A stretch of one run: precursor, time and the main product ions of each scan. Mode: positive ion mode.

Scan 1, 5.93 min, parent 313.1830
Peak m/z	RA
298.308	1.00
313.184	0.91
180.145	0.43
247.204	0.43
298.020	0.37
296.178	0.36
296.292	0.33
193.155	0.31
276.203	0.29
185.026	0.28
254.279	0.28
311.305	0.28
183.138	0.27
135.043	0.26
293.199	0.25
281.273	0.24
298.205	0.23
268.300	0.22
277.180	0.20
295.165	0.20
136.927	0.16
190.799	0.13

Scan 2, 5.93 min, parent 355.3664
Peak m/z	RA
313.185	1.00
296.294	0.51
355.370	0.27
314.187	0.20
350.881	0.20
331.196	0.19
338.338	0.17
194.044	0.17
151.116	0.16
160.115	0.15
277.853	0.15
311.274	0.15
337.191	0.14
269.245	0.14
130.999	0.13
277.223	0.13
353.170	0.13
295.175	0.13
338.365	0.13
113.129	0.12
143.070	0.12
281.858	0.12
225.999	0.11
238.171	0.11
163.077	0.11
297.199	0.11
310.334	0.11
315.176	0.11
101.965	0.11
171.006	0.11
221.193	0.11
335.162	0.11
296.113	0.10
339.358	0.10
268.081	0.10
321.318	0.10

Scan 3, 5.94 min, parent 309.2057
Peak m/z	RA
291.198	1.00
307.096	0.42
177.137	0.31
227.186	0.31
108.024	0.31
123.049	0.29
268.150	0.27
165.094	0.27
247.214	0.25
141.071	0.24
263.193	0.24
205.160	0.23
109.024	0.21
107.086	0.21
292.194	0.21
295.196	0.21
251.222	0.20
245.187	0.19
253.058	0.19
289.161	0.19
255.117	0.18
153.090	0.18
307.155	0.18
266.133	0.16
273.189	0.15
137.100	0.14
179.065	0.08
148.120	0.03

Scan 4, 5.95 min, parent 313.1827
Peak m/z	RA
313.180	1.00
298.321	0.47
227.123	0.32
248.207	0.30
268.159	0.29
135.010	0.26
269.282	0.25
277.773	0.24
149.071	0.23
250.126	0.23
135.050	0.22
268.257	0.22
238.211	0.21
298.779	0.20
308.891	0.20
293.203	0.19
296.302	0.19
311.180	0.17
191.032	0.16
269.850	0.16
95.057	0.14
238.235	0.10
124.117	0.05

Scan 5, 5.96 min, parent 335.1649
Peak m/z	RA
253.211	1.00
315.201	0.59
281.153	0.58
235.128	0.52
291.063	0.52
254.231	0.46
104.064	0.43
273.031	0.40
316.212	0.40
304.305	0.37
319.114	0.35
162.125	0.16
284.782	0.07
97.905	0.05

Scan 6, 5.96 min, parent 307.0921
Peak m/z	RA
305.157	1.00
305.303	0.57
237.158	0.35
277.882	0.33
139.005	0.31
234.055	0.29
193.119	0.27
291.144	0.27
205.109	0.26
116.980	0.25
304.298	0.25
291.198	0.18
225.088	0.13
263.074	0.12
156.930	0.03

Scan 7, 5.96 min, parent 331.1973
Peak m/z	RA
313.184	1.00
149.105	0.47
253.211	0.43
314.276	0.43
127.070	0.42
291.012	0.40
191.238	0.39
290.696	0.37
269.053	0.30
278.218	0.30
233.088	0.26
329.199	0.21
253.800	0.18
290.269	0.12
258.190	0.10

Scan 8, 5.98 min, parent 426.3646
Peak m/z	RA
426.361	1.00
307.263	0.23
128.986	0.18
191.007	0.15
232.128	0.15
104.965	0.14
274.193	0.14
369.136	0.14
420.772	0.14
424.344	0.14
372.121	0.13
115.035	0.13
307.954	0.13
410.359	0.12
165.088	0.12
336.176	0.12
415.300	0.12
292.188	0.12
183.106	0.11
363.226	0.11
384.140	0.11
357.138	0.11
231.165	0.10
308.263	0.10
391.256	0.09
270.226	0.09
394.937	0.09
424.269	0.09
307.232	0.09
324.243	0.08
307.905	0.08
308.926	0.08
310.242	0.08
308.814	0.06
401.139	0.06
295.189	0.05

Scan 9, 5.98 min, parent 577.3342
Peak m/z	RA
227.141	1.00
95.092	0.96
575.286	0.87
577.334	0.81
411.743	0.77
117.066	0.74
365.148	0.74
193.084	0.70
146.092	0.67
361.257	0.65
187.113	0.62
239.053	0.62
448.222	0.62
528.338	0.62
336.180	0.61
470.364	0.61
413.250	0.59
476.695	0.59
475.284	0.58
411.355	0.57
137.086	0.55
211.063	0.55
287.148	0.55
378.997	0.55
472.901	0.55
149.093	0.54
449.162	0.54
525.314	0.52
261.131	0.51
546.324	0.51
295.131	0.49
497.220	0.49
216.202	0.48
569.130	0.48
359.021	0.46
355.114	0.45

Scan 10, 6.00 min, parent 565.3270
Peak m/z	RA
563.354	1.00
548.961	0.32
199.128	0.27
353.200	0.26
445.265	0.24
563.268	0.23
317.204	0.20
224.142	0.20
407.779	0.20
408.265	0.20
409.190	0.20
199.019	0.19
456.301	0.19
563.315	0.19
253.208	0.18
321.205	0.18
563.305	0.17
204.830	0.17
247.170	0.17
365.182	0.17
562.314	0.16
501.297	0.16
545.338	0.16
360.210	0.16
361.071	0.15
447.274	0.15
497.322	0.15
548.363	0.15
411.225	0.15
441.180	0.15
485.245	0.15
503.059	0.15
349.273	0.14
480.220	0.14
494.782	0.14
523.295	0.14

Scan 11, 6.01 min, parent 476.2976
Peak m/z	RA
476.293	1.00
351.127	0.70
283.266	0.61
410.165	0.61
392.163	0.47
257.105	0.45
353.177	0.44
459.286	0.43
82.063	0.41
403.714	0.41
427.712	0.41
407.256	0.40
327.782	0.39
388.162	0.36
120.100	0.35
277.176	0.35
133.082	0.34
324.121	0.34
395.230	0.34
449.234	0.34
352.131	0.33
414.367	0.33
457.296	0.33
181.086	0.33
473.403	0.33
316.910	0.32
417.314	0.32
228.062	0.30
406.241	0.30
306.064	0.30
393.179	0.30
394.265	0.30
431.722	0.30
137.132	0.29
178.166	0.29
431.230	0.29

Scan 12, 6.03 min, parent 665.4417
Peak m/z	RA
355.149	1.00
665.438	0.96
494.286	0.40
619.225	0.40
503.322	0.38
606.828	0.38
220.138	0.37
662.364	0.36
238.134	0.36
243.144	0.35
327.180	0.35
439.288	0.35
497.783	0.35
662.515	0.34
293.216	0.34
335.166	0.32
404.258	0.32
647.287	0.31
255.104	0.30
311.151	0.30
338.178	0.30
358.218	0.30
524.324	0.30
663.442	0.30
130.087	0.29
199.139	0.29
357.147	0.29
419.186	0.28
652.411	0.28
175.053	0.28
353.140	0.28
250.120	0.26
481.296	0.26
368.674	0.26
372.159	0.26
410.314	0.26

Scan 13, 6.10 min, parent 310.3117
Peak m/z	RA
310.311	1.00
291.195	0.55
165.139	0.38
181.137	0.38
238.085	0.34
267.199	0.34
308.104	0.34
223.133	0.29
265.105	0.29
91.055	0.28
141.125	0.28
185.017	0.28
301.158	0.28
285.148	0.27
195.238	0.27
253.962	0.27
173.131	0.25
109.062	0.24
119.962	0.23
293.212	0.22
155.108	0.21
308.325	0.21
292.300	0.17
293.175	0.15

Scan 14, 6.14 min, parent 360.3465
Peak m/z	RA
360.346	1.00
324.322	0.17
321.139	0.11
342.378	0.10
343.336	0.10
341.307	0.09
325.254	0.09
102.090	0.08
218.873	0.08
342.336	0.08
358.338	0.08
135.942	0.08
302.139	0.08
229.899	0.08
358.304	0.08
123.015	0.08
142.096	0.07
358.199	0.07
163.077	0.06
269.242	0.06
358.142	0.06
250.075	0.06
276.262	0.05
307.172	0.05
343.653	0.04
221.122	0.04
160.967	0.04
314.689	0.02
230.950	0.02

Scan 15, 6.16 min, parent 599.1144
Peak m/z	RA
599.113	1.00
495.769	0.46
400.334	0.38
201.118	0.31
279.142	0.31
155.098	0.30
446.260	0.30
596.416	0.30
187.103	0.28
173.152	0.27
268.156	0.27
135.112	0.27
439.810	0.27
438.746	0.26
323.136	0.25
578.310	0.25
577.373	0.25
579.165	0.25
459.307	0.24
545.388	0.24
225.079	0.23
580.136	0.23
165.127	0.23
583.356	0.23
119.085	0.22
386.089	0.22
529.271	0.22
579.126	0.22
585.348	0.22
578.128	0.21
435.339	0.20
581.373	0.20
125.094	0.20
215.074	0.20
568.171	0.20
584.361	0.20

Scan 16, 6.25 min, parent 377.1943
Peak m/z	RA
375.353	1.00
297.243	0.81
176.063	0.54
322.696	0.54
313.690	0.51
308.989	0.48
297.168	0.43
248.150	0.41
374.281	0.41
245.075	0.40
284.265	0.40
298.247	0.40
256.170	0.39
286.285	0.39
303.264	0.39
314.043	0.38
285.262	0.36
335.180	0.33
295.209	0.31
205.123	0.30
239.160	0.30
265.251	0.28
373.731	0.27
252.138	0.26
140.183	0.25
278.217	0.25
375.113	0.25
301.102	0.24
349.142	0.23
178.166	0.21
300.671	0.18
298.755	0.15
299.048	0.13
374.347	0.12
322.732	0.09
314.223	0.05

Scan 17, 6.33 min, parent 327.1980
Peak m/z	RA
327.201	1.00
113.063	0.27
124.917	0.26
107.055	0.22
223.080	0.21
125.128	0.20
325.265	0.18
285.162	0.17
159.019	0.15
268.267	0.15
325.326	0.15
311.928	0.13
300.164	0.12
195.049	0.11
129.890	0.09
312.321	0.08
299.059	0.07
285.274	0.07
258.935	0.02

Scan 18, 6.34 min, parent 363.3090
Peak m/z	RA
361.230	1.00
195.116	0.95
98.037	0.86
213.225	0.84
267.121	0.84
363.312	0.83
232.080	0.79
345.849	0.74
348.890	0.74
153.105	0.69
354.979	0.60
268.926	0.59
94.063	0.55
169.936	0.55
170.201	0.55
161.839	0.41
243.098	0.28
358.354	0.10

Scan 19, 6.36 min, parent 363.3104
Peak m/z	RA
195.129	1.00
335.308	0.71
348.723	0.65
178.118	0.63
363.312	0.60
177.116	0.58
361.367	0.58
268.144	0.57
240.872	0.54
261.933	0.54
163.075	0.52
300.685	0.51
207.126	0.49
361.250	0.49
194.985	0.47
197.139	0.47
239.167	0.47
243.191	0.47
113.133	0.42
148.018	0.42
168.094	0.42
318.205	0.41
361.162	0.41
285.175	0.34
284.091	0.29
334.205	0.28
361.329	0.22
133.080	0.18

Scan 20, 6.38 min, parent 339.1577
Peak m/z	RA
339.155	1.00
142.939	0.74
235.097	0.22
264.266	0.21
206.940	0.21
324.331	0.20
131.092	0.20
337.231	0.20
215.095	0.19
281.255	0.19
197.050	0.18
337.095	0.18
301.140	0.17
100.077	0.15
300.871	0.14
321.307	0.14
321.279	0.13
265.228	0.12
310.302	0.12
321.168	0.10
309.283	0.10
157.130	0.06
326.828	0.05

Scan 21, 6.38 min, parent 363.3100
Peak m/z	RA
237.173	1.00
243.095	0.92
307.309	0.87
363.306	0.87
301.129	0.83
322.189	0.83
347.965	0.83
133.107	0.81
259.128	0.81
325.164	0.77
361.245	0.77
302.139	0.71
277.147	0.58
279.185	0.46
323.122	0.38
195.119	0.35

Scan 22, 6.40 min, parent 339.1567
Peak m/z	RA
339.156	1.00
301.137	0.82
142.937	0.27
144.947	0.22
245.147	0.21
243.141	0.17
223.133	0.15
279.058	0.15
273.119	0.15
300.057	0.15
306.935	0.15
337.129	0.14
253.103	0.14
283.222	0.14
324.323	0.14
337.249	0.13
257.098	0.13
266.068	0.13
111.118	0.12
225.252	0.12
255.111	0.11
337.103	0.09
225.192	0.09
221.111	0.09
306.318	0.08
322.929	0.07
301.676	0.03

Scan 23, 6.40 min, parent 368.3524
Peak m/z	RA
368.354	1.00
327.194	0.53
345.202	0.26
347.078	0.22
283.236	0.21
153.982	0.20
309.202	0.20
193.009	0.19
141.987	0.18
129.892	0.16
111.129	0.16
323.190	0.16
239.147	0.16
265.241	0.16
143.106	0.15
182.062	0.15
340.701	0.15
117.087	0.14
244.063	0.14
308.982	0.14
309.244	0.13
272.143	0.12
302.146	0.12
350.337	0.12
303.147	0.12
346.216	0.12
332.798	0.11
352.321	0.11
366.141	0.10
357.190	0.09
286.352	0.08
347.222	0.07

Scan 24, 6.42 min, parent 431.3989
Peak m/z	RA
429.378	1.00
431.399	0.58
428.372	0.37
296.294	0.31
297.297	0.23
310.282	0.20
309.279	0.14
429.310	0.12
253.740	0.06
333.412	0.06
150.142	0.06
136.120	0.05
311.282	0.05
384.335	0.05
299.223	0.05
310.313	0.05
121.107	0.05
304.104	0.05
385.132	0.05
429.431	0.05
187.146	0.05
264.024	0.05
282.279	0.05
313.201	0.04
427.700	0.04
219.855	0.04
368.319	0.04
384.741	0.04
99.045	0.04
349.183	0.04
247.261	0.04
301.151	0.04
415.259	0.04
135.115	0.04
308.157	0.04
413.323	0.04

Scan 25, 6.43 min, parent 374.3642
Peak m/z	RA
372.347	1.00
374.361	0.79
283.261	0.41
284.265	0.18
356.345	0.15
372.277	0.09
107.088	0.08
340.675	0.08
358.791	0.08
371.365	0.08
194.116	0.08
272.804	0.07
339.349	0.07
257.976	0.07
239.235	0.06
355.287	0.06
372.132	0.06
351.150	0.06
338.340	0.06
333.172	0.06
233.151	0.06
267.157	0.06
304.705	0.06
333.140	0.06
99.120	0.05
151.033	0.05
205.078	0.05
319.292	0.05
264.273	0.05
371.143	0.05
372.202	0.05
221.152	0.05
340.356	0.05
372.157	0.05
233.763	0.04
268.998	0.04

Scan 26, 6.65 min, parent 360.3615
Peak m/z	RA
360.360	1.00
297.285	0.12
333.201	0.12
119.086	0.11
119.105	0.11
205.177	0.11
293.178	0.11
189.103	0.10
283.256	0.10
102.026	0.10
319.227	0.10
240.273	0.09
343.712	0.09
121.107	0.08
211.204	0.08
117.070	0.08
341.226	0.07
329.958	0.06
127.146	0.03
91.051	0.02
285.766	0.01

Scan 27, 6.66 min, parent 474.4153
Peak m/z	RA
474.417	1.00
221.081	0.29
223.127	0.25
267.195	0.25
429.252	0.25
455.345	0.23
242.177	0.22
458.271	0.21
101.059	0.20
312.298	0.19
347.222	0.19
412.364	0.18
95.086	0.18
177.107	0.17
261.182	0.17
331.231	0.17
348.220	0.17
437.338	0.17
311.295	0.17
460.493	0.17
432.242	0.16
159.109	0.16
364.216	0.16
472.364	0.16
472.411	0.16
460.250	0.15
449.845	0.15
439.313	0.14
295.195	0.10
460.984	0.09

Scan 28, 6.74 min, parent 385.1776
Peak m/z	RA
385.178	1.00
342.219	0.17
297.275	0.12
364.186	0.10
338.391	0.08
362.737	0.08
347.204	0.08
312.310	0.07
225.880	0.07
360.228	0.07
362.221	0.07
341.224	0.07
351.183	0.07
311.288	0.06
343.206	0.06
99.043	0.06
263.196	0.06
324.999	0.06
347.148	0.06
134.999	0.06
247.232	0.06
171.219	0.06
269.092	0.06
344.207	0.06
235.112	0.05
383.216	0.05
331.656	0.05
345.145	0.05
311.214	0.05
323.097	0.05
311.990	0.05
114.090	0.05
283.165	0.05
326.346	0.05

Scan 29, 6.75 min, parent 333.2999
Peak m/z	RA
207.762	1.00
214.261	0.93
287.124	0.87
322.182	0.71
331.206	0.70
327.883	0.64
151.089	0.62
286.942	0.59
330.978	0.55
292.998	0.54
271.891	0.36
99.997	0.12

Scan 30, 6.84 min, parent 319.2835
Peak m/z	RA
141.818	1.00
257.127	0.89
151.094	0.75
317.126	0.72
302.921	0.70
319.286	0.59
99.118	0.56
214.126	0.45
317.193	0.33

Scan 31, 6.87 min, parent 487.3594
Peak m/z	RA
487.361	1.00
485.787	0.16
430.395	0.15
186.123	0.13
313.285	0.12
365.167	0.12
123.044	0.11
150.977	0.11
451.852	0.11
213.143	0.10
449.794	0.10
448.310	0.10
485.280	0.09
335.151	0.09
427.119	0.09
208.940	0.09
453.783	0.09
413.431	0.09
485.326	0.09
386.179	0.08
408.337	0.08
137.100	0.08
203.973	0.08
317.083	0.08
283.273	0.08
299.278	0.08
424.323	0.08
484.171	0.08
344.251	0.08
195.038	0.07
383.190	0.07
446.159	0.07
219.029	0.07
443.231	0.07
453.326	0.07
331.203	0.06

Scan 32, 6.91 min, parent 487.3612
Peak m/z	RA
487.361	1.00
485.361	0.11
449.804	0.08
444.132	0.07
453.322	0.07
293.809	0.07
309.287	0.07
315.233	0.07
418.315	0.07
345.279	0.07
283.089	0.06
237.750	0.06
348.886	0.06
445.148	0.06
236.160	0.06
427.766	0.06
407.333	0.06
446.236	0.06
359.214	0.05
269.200	0.05
130.997	0.05
217.187	0.05
453.284	0.05
332.200	0.05
485.118	0.05
485.285	0.05
370.656	0.05
406.181	0.05
385.190	0.04
349.280	0.04
383.201	0.04
299.237	0.04
446.736	0.04
483.844	0.04

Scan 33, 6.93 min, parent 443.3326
Peak m/z	RA
443.333	1.00
325.307	0.10
191.034	0.06
440.348	0.06
85.116	0.05
209.067	0.05
441.372	0.05
388.172	0.05
432.777	0.05
273.975	0.05
368.276	0.05
143.087	0.05
296.256	0.05
311.307	0.05
326.313	0.05
380.253	0.05
441.268	0.05
385.180	0.04
415.178	0.04
400.099	0.04
424.819	0.04
440.486	0.04
276.008	0.04
425.319	0.04
235.149	0.04
386.296	0.04
423.319	0.04
441.201	0.04
364.323	0.03
115.089	0.03
195.135	0.03
209.121	0.03
441.320	0.03

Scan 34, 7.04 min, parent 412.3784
Peak m/z	RA
412.376	1.00
311.296	0.26
312.293	0.12
396.430	0.08
410.371	0.08
223.110	0.08
409.774	0.07
279.271	0.07
371.342	0.07
327.955	0.07
389.220	0.07
283.256	0.07
396.366	0.06
371.200	0.06
142.908	0.06
401.988	0.06
219.174	0.06
410.403	0.06
196.952	0.06
410.298	0.06
322.854	0.06
369.259	0.06
276.779	0.05
348.826	0.05
395.317	0.05
185.855	0.05
338.332	0.05
233.154	0.05
410.142	0.05
207.117	0.05
210.115	0.05
371.369	0.05
379.226	0.05
410.253	0.05

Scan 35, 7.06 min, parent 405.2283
Peak m/z	RA
325.271	1.00
326.275	0.33
405.227	0.12
286.107	0.10
388.312	0.09
327.283	0.08
198.020	0.08
347.263	0.08
109.004	0.07
325.017	0.07
326.220	0.07
334.779	0.07
281.173	0.07
134.092	0.06
245.265	0.06
277.216	0.06
403.365	0.06
136.051	0.06
214.025	0.06
403.190	0.06
208.176	0.06
361.048	0.06
313.257	0.05
313.303	0.05
378.331	0.05
323.229	0.05
143.004	0.04
328.351	0.04
218.035	0.04
157.067	0.04
327.919	0.04
321.768	0.03
329.922	0.03
403.074	0.03
222.094	0.02
281.223	0.02

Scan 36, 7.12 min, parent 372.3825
Peak m/z	RA
372.383	1.00
354.368	0.47
370.371	0.39
311.294	0.29
279.105	0.24
111.119	0.23
102.090	0.21
229.133	0.20
336.355	0.20
355.962	0.20
252.233	0.19
307.172	0.18
352.340	0.18
341.204	0.17
346.148	0.17
356.386	0.17
134.967	0.16
315.201	0.16
355.373	0.16
324.361	0.16
188.073	0.15
96.935	0.14
279.015	0.13
360.822	0.13
370.782	0.13
278.244	0.13
255.238	0.13
282.319	0.13
345.323	0.09
368.899	0.08
354.859	0.08
326.389	0.06
370.453	0.05
173.011	0.04

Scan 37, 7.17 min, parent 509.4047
Peak m/z	RA
509.404	1.00
507.321	0.90
243.156	0.46
205.123	0.34
499.734	0.34
135.119	0.32
221.143	0.32
283.175	0.29
175.095	0.28
385.717	0.28
452.309	0.28
327.195	0.27
133.087	0.26
331.706	0.26
414.756	0.25
170.957	0.24
370.288	0.24
378.346	0.24
421.189	0.24
130.094	0.24
466.216	0.24
195.138	0.23
232.137	0.23
177.115	0.23
210.109	0.23
255.165	0.22
319.796	0.22
449.799	0.22
489.814	0.22
495.335	0.22
269.095	0.22
271.107	0.22
311.296	0.22
467.339	0.22
295.226	0.21
465.795	0.21

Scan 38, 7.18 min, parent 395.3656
Peak m/z	RA
395.366	1.00
377.328	0.32
199.148	0.28
220.061	0.20
333.151	0.20
131.088	0.20
302.101	0.19
113.971	0.19
267.167	0.19
107.072	0.18
295.182	0.18
191.188	0.18
160.122	0.17
245.961	0.17
247.229	0.17
133.105	0.17
135.017	0.17
135.085	0.16
329.330	0.16
165.019	0.16
274.212	0.15
239.148	0.14
145.110	0.13
159.117	0.13
353.286	0.13
393.208	0.13
393.317	0.13
269.226	0.13
195.130	0.12
287.273	0.12
311.263	0.12
121.098	0.12
313.169	0.12
105.069	0.11
378.325	0.09
293.192	0.08

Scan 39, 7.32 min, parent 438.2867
Peak m/z	RA
438.287	1.00
435.270	0.09
309.241	0.07
436.369	0.07
399.203	0.06
355.170	0.06
436.245	0.05
329.171	0.05
199.128	0.05
391.327	0.05
329.691	0.05
435.808	0.05
340.793	0.05
385.288	0.05
397.187	0.05
302.219	0.05
393.349	0.05
427.309	0.05
249.057	0.04
323.172	0.04
262.958	0.04
427.790	0.04
95.080	0.04
121.101	0.04
161.103	0.04
377.322	0.04
269.226	0.04
383.357	0.04
287.725	0.04

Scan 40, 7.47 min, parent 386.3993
Peak m/z	RA
384.194	1.00
386.397	0.39
368.385	0.13
272.072	0.11
343.698	0.05
369.399	0.04
274.069	0.03
344.935	0.03
275.896	0.03
303.071	0.03
184.069	0.03
309.287	0.03
315.367	0.03
384.047	0.03
164.802	0.03
130.958	0.03
384.283	0.03
181.215	0.03
147.847	0.03
240.156	0.03
326.203	0.03
240.205	0.03
290.150	0.03
207.849	0.03
280.257	0.03
348.329	0.03
368.453	0.03
350.233	0.03
384.816	0.03
356.289	0.02
303.234	0.02
309.815	0.02
117.070	0.02
273.065	0.02
316.004	0.02
358.252	0.02

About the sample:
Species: Homo sapiens
MS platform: maXis
This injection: clinical group: healthy; method: electrospray ionization (positive), C18 reverse phase, maXis Impact; material: skin swab; extract: ethanol-water (1:1)
Dataset: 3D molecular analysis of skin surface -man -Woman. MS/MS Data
